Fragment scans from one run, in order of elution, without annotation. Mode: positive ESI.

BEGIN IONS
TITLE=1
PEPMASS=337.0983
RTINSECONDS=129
249.932 100
207.120 93
101.060 86
290.943 82
335.197 73
327.876 70
273.917 68
307.905 64
335.162 64
254.868 54
153.074 51
203.999 46
305.339 21
329.825 17
END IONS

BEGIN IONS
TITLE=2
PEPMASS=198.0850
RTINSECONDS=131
198.084 100
176.071 19
154.060 10
175.031 3
141.050 2
93.070 2
193.041 1
132.960 1
125.061 1
181.085 1
130.046 1
178.984 1
176.209 1
196.187 1
END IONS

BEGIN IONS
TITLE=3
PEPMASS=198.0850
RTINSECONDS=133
198.083 100
176.071 14
154.061 8
145.056 5
152.059 3
167.066 2
153.054 2
132.040 2
176.973 2
110.063 2
193.999 1
101.061 1
181.020 1
175.040 1
END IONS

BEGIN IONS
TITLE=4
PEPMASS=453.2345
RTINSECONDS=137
453.235 100
365.149 83
251.087 15
233.068 15
327.212 12
430.147 10
367.150 9
225.069 8
99.040 8
411.203 8
321.119 7
322.133 7
239.140 7
130.158 6
END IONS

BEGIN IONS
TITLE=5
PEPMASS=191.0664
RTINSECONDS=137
191.063 100
182.057 18
160.045 15
169.060 11
125.986 11
138.031 11
146.040 11
148.080 8
174.967 7
178.997 7
147.033 2
END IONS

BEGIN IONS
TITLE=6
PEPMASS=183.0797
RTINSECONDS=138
183.079 100
161.065 45
139.051 10
148.056 3
163.029 2
126.044 2
117.037 2
100.992 2
140.051 1
145.016 1
END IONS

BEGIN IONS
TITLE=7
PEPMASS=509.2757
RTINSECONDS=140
183.078 100
346.175 28
184.081 8
346.672 5
161.065 4
365.146 4
386.841 3
507.498 3
347.190 3
399.914 3
END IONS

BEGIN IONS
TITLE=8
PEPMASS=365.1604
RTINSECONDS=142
365.160 100
157.119 53
334.395 39
275.177 35
328.352 32
95.088 31
361.224 29
277.099 27
303.118 26
240.075 26
363.226 25
139.049 24
350.190 23
334.024 23
END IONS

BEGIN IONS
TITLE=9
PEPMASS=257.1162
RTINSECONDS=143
257.117 100
204.084 11
182.072 9
235.102 8
213.084 7
175.031 7
166.087 6
237.066 5
182.935 5
189.041 4
239.145 4
154.054 4
246.975 3
167.066 3
END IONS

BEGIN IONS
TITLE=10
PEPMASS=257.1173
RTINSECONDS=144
257.114 100
182.073 39
167.065 24
189.080 18
160.055 12
226.096 11
235.101 9
237.063 7
199.146 7
159.093 7
99.051 7
175.029 7
219.051 6
191.076 6
END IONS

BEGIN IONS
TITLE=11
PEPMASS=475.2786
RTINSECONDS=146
475.278 100
189.115 17
409.182 11
133.083 11
431.157 11
277.156 10
429.279 9
372.240 8
410.162 8
190.047 8
473.007 8
163.108 8
257.948 7
237.132 7
END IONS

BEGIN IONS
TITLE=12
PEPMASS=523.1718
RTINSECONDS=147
409.174 100
523.168 37
410.180 30
233.067 14
277.097 13
365.152 13
207.055 13
251.079 11
189.046 10
431.155 7
366.239 5
259.088 5
411.183 5
366.161 4
END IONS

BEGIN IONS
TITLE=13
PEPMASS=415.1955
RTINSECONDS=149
395.186 100
193.064 66
396.186 54
263.104 49
378.874 40
339.881 35
315.951 33
413.201 30
261.825 28
415.191 28
155.031 27
197.127 25
175.064 24
207.115 24
END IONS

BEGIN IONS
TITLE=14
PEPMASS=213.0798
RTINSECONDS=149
138.033 100
147.033 69
176.990 52
160.042 47
177.958 41
197.018 37
178.999 35
99.043 34
134.981 34
159.049 29
116.965 28
195.123 24
205.010 24
139.114 9
END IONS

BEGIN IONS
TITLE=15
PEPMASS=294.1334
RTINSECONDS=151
294.132 100
180.095 21
269.910 15
263.918 15
111.056 14
248.942 14
257.966 10
212.917 10
249.106 9
275.155 8
278.910 6
278.930 6
204.037 4
252.126 4
END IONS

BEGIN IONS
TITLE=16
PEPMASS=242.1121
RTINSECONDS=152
242.110 100
167.068 40
145.053 27
152.059 23
191.015 18
220.100 17
174.074 16
185.061 16
161.064 15
212.917 14
91.053 12
175.069 11
207.054 11
224.119 8
END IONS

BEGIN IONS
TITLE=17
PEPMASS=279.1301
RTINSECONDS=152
279.129 100
182.072 29
251.082 14
86.098 13
204.093 12
207.058 10
189.079 9
204.068 9
101.059 8
226.098 8
195.082 7
161.067 7
145.014 6
167.061 6
END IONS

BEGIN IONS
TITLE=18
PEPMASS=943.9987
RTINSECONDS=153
943.992 100
167.079 6
611.346 5
374.983 5
177.095 4
716.402 4
532.882 4
600.834 4
571.985 3
817.976 3
822.695 3
467.793 3
485.239 3
326.114 3
END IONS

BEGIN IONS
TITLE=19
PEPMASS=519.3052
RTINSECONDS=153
519.302 100
507.502 27
133.087 15
402.883 11
498.514 10
195.122 10
341.889 9
480.991 9
510.495 9
473.216 9
357.368 9
454.141 8
123.044 8
475.286 7
END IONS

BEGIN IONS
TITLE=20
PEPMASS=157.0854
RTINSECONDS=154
123.084 100
157.083 83
138.990 70
106.358 10
END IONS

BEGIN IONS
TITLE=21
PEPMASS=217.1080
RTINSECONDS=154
173.068 100
183.101 96
142.951 17
END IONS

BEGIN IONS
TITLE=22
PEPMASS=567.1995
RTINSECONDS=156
453.199 100
567.193 96
454.205 34
251.080 30
321.121 24
277.097 17
255.056 14
475.186 13
189.047 11
409.171 10
290.091 9
508.333 8
278.102 8
521.175 8
END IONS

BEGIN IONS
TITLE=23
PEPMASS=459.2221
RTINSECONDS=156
439.217 100
459.221 99
193.064 37
223.976 22
415.256 21
407.482 21
456.210 21
351.176 21
400.983 20
250.076 20
389.376 19
452.978 19
133.093 17
416.243 17
END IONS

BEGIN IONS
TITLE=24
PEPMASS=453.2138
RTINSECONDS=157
453.211 100
451.216 6
263.099 2
308.930 2
177.056 2
156.109 2
159.112 2
310.090 1
434.884 1
259.092 1
347.158 1
437.327 1
253.114 1
451.268 1
END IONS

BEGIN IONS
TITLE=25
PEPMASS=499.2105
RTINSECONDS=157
453.200 100
454.206 23
233.070 12
251.079 11
303.114 10
409.184 9
277.092 8
392.211 6
455.219 5
440.830 5
286.873 5
207.058 5
259.086 5
386.833 5
END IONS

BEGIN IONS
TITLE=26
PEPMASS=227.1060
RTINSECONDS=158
227.104 100
97.029 29
152.948 20
113.023 18
182.126 16
131.086 15
215.064 15
192.952 3
END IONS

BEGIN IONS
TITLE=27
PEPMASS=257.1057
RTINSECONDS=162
257.104 100
160.045 47
138.035 36
147.037 32
249.041 18
182.060 12
205.014 12
226.084 7
235.089 7
161.049 7
239.140 7
161.112 7
134.982 6
177.113 6
END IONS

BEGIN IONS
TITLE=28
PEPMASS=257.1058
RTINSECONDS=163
257.102 100
205.020 38
239.153 35
215.037 32
235.087 22
182.061 19
240.150 18
160.045 17
204.031 16
161.048 14
232.964 12
137.034 12
102.086 12
251.062 10
END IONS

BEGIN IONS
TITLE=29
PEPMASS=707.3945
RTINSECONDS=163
249.119 100
511.923 10
381.123 10
704.372 9
705.379 9
644.237 9
250.112 9
602.258 8
263.140 8
542.180 8
321.132 8
634.524 8
540.163 8
455.919 8
END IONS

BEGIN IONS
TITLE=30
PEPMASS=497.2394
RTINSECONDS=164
497.239 100
495.235 24
482.261 18
343.988 12
206.098 11
271.100 10
383.793 10
145.055 8
398.059 8
295.078 7
230.109 7
363.211 7
404.255 7
399.466 7
END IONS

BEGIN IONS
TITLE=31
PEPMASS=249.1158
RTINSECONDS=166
233.072 100
241.016 78
187.077 72
205.086 65
159.024 61
231.932 41
END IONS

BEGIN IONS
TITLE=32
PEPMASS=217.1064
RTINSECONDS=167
217.106 100
181.986 22
176.967 21
173.093 19
207.062 14
171.066 13
157.093 13
198.945 12
169.947 11
191.057 7
END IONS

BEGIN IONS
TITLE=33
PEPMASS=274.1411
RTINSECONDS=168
274.138 100
219.082 44
193.068 38
133.086 33
263.107 31
272.134 28
195.064 25
161.063 22
149.037 20
198.090 20
237.063 20
171.150 19
89.061 18
218.103 18
END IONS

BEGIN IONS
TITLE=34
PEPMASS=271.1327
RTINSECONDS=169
271.131 100
249.115 15
234.956 12
233.072 10
89.062 10
196.097 8
240.120 6
213.106 6
167.063 5
217.195 5
251.084 5
252.093 5
209.069 5
203.916 4
END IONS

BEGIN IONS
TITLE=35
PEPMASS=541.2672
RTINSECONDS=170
507.502 100
539.271 67
541.261 50
498.971 36
262.101 31
189.088 30
498.520 29
519.504 29
519.001 28
285.128 28
508.515 27
435.983 26
278.104 25
463.138 25
END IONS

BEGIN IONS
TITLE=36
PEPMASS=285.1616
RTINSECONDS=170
285.165 100
228.097 13
238.931 12
111.127 11
145.081 8
230.874 8
275.908 8
142.062 8
264.145 8
263.020 7
156.014 7
95.100 7
218.145 6
95.082 6
END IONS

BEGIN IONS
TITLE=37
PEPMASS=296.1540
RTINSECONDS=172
296.152 100
294.145 17
193.069 10
219.080 5
175.053 4
204.137 3
286.153 3
252.150 3
265.103 2
161.072 2
166.089 2
252.060 2
120.044 2
229.104 2
END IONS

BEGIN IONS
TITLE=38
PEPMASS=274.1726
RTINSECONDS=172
133.087 100
89.059 86
177.115 52
155.099 13
107.072 12
134.089 12
178.115 10
234.950 8
221.137 8
203.139 5
89.115 5
124.081 5
90.062 4
168.106 4
END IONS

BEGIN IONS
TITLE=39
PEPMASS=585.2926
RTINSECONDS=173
585.289 100
583.288 2
453.964 1
451.506 1
291.095 1
516.352 1
547.534 1
397.024 1
320.901 1
529.163 1
375.922 1
390.354 1
510.871 1
526.366 1
END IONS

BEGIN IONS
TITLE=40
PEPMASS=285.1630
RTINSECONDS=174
89.062 100
133.085 64
283.169 49
194.907 36
222.146 25
254.101 24
139.054 23
249.012 22
267.149 16
END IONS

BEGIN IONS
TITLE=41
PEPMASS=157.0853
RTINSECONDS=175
157.084 100
138.994 5
102.970 5
95.084 3
106.962 2
123.142 2
135.054 2
124.975 2
123.081 2
END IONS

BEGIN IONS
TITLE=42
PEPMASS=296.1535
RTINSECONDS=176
133.086 100
89.060 75
178.115 36
279.164 32
286.060 31
102.063 29
199.088 28
233.104 27
196.140 26
189.090 26
251.035 25
209.109 24
191.061 23
234.149 22
END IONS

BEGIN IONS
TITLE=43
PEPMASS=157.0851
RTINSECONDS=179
157.084 100
95.087 8
142.986 3
133.981 2
98.067 2
141.088 2
139.056 2
123.087 1
102.970 1
152.954 1
84.958 1
134.009 1
END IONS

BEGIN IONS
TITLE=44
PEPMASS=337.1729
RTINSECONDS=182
337.172 100
133.088 18
89.059 15
315.657 11
329.191 7
240.108 7
283.180 7
277.093 7
218.098 6
166.091 6
233.067 6
315.158 5
188.105 5
144.078 5
END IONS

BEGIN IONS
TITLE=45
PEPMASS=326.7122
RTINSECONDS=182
133.086 100
177.114 65
199.125 41
89.059 36
167.071 28
221.146 26
224.998 25
225.860 24
318.204 22
315.111 22
326.716 22
164.105 21
155.083 20
80.053 20
END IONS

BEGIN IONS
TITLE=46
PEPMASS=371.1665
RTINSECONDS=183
348.161 100
348.658 29
277.093 29
369.204 25
302.124 24
234.074 22
147.071 21
306.096 20
321.122 18
107.074 18
233.087 17
303.112 16
337.683 16
338.167 16
END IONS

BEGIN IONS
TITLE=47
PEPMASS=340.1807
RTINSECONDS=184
133.088 100
177.113 71
89.061 68
134.093 39
175.099 35
291.890 30
212.110 30
142.090 29
329.191 28
105.035 25
281.982 25
328.097 24
268.063 23
246.135 22
END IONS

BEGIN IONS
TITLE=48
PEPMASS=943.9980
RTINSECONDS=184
943.987 100
572.731 6
654.159 6
157.089 6
604.026 5
744.906 5
516.262 5
378.097 5
432.071 5
837.735 5
673.540 5
455.355 4
543.966 4
774.671 4
END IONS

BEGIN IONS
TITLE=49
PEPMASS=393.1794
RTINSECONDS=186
370.174 100
370.676 34
233.070 27
359.188 24
251.080 15
371.175 12
359.689 11
207.053 10
277.100 9
189.044 9
391.259 8
371.681 7
360.184 6
145.020 6
END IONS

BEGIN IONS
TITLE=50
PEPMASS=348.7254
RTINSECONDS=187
170.154 100
133.086 43
177.114 32
89.061 28
171.160 16
345.959 9
340.207 9
103.043 8
327.946 8
199.122 8
300.910 8
294.913 8
331.178 7
253.033 7
END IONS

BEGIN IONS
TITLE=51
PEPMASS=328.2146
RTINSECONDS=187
309.058 100
328.214 46
214.109 46
290.905 23
261.045 22
311.066 21
263.130 20
272.903 19
176.926 19
174.983 17
275.930 16
192.979 16
246.103 16
123.080 15
END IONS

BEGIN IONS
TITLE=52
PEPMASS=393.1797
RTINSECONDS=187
391.261 100
391.228 45
370.176 39
370.135 22
359.183 19
346.147 18
337.116 18
370.677 18
350.676 17
374.045 16
338.884 14
233.071 14
297.094 14
360.942 14
END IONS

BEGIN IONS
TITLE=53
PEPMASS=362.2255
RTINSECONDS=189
133.086 100
89.060 74
177.113 46
283.176 16
221.140 15
199.125 9
124.082 8
239.149 7
134.090 6
107.071 6
155.099 6
131.071 6
102.069 5
117.091 5
END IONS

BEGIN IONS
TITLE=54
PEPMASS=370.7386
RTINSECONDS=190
133.087 100
89.060 60
177.114 52
283.175 18
221.137 12
265.163 8
124.079 8
195.123 7
199.125 7
327.205 7
362.717 6
155.100 6
166.094 6
239.150 6
END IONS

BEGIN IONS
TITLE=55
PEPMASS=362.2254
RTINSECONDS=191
133.088 100
89.059 38
91.063 34
171.063 31
222.145 30
90.068 29
187.049 29
80.052 28
177.117 26
221.144 25
262.841 24
173.119 23
243.160 20
239.151 19
END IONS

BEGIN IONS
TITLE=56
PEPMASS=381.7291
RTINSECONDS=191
133.087 100
89.059 74
177.116 44
277.103 32
166.088 30
87.041 29
283.177 23
373.209 23
250.141 23
271.129 21
112.044 18
375.080 18
164.102 16
276.162 16
END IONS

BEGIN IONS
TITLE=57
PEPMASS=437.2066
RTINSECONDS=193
414.201 100
403.210 49
414.704 39
233.072 25
277.099 23
207.055 19
251.082 18
392.184 16
403.719 14
415.201 14
189.043 12
404.216 10
370.176 7
435.264 6
END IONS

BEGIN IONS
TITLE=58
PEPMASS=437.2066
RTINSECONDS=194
414.199 100
233.070 47
251.078 32
403.207 32
435.252 31
404.209 26
370.165 24
414.706 21
415.218 16
176.070 14
306.315 14
416.199 14
435.307 13
375.209 13
END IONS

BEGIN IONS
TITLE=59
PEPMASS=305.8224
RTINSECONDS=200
305.820 100
233.074 11
277.100 10
189.045 8
251.085 7
89.060 6
271.131 6
218.099 6
196.084 5
284.135 4
303.137 4
240.114 4
139.057 4
174.074 4
END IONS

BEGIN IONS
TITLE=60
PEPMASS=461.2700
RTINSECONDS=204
133.086 100
89.062 68
283.173 24
461.275 20
144.077 19
304.230 17
443.131 17
177.116 16
232.130 16
188.106 16
391.139 15
210.112 15
456.028 13
286.180 13
END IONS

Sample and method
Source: Homo sapiens
Instrument: maXis
Preparation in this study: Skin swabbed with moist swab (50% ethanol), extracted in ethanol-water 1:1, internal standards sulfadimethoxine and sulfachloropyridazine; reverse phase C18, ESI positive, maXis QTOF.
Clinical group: healthy
Method: C18 reverse phase, ESI positive, maXis
Extract: ethanol-water 1:1
Material: facial skin swab
Data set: Shiseido skin samples
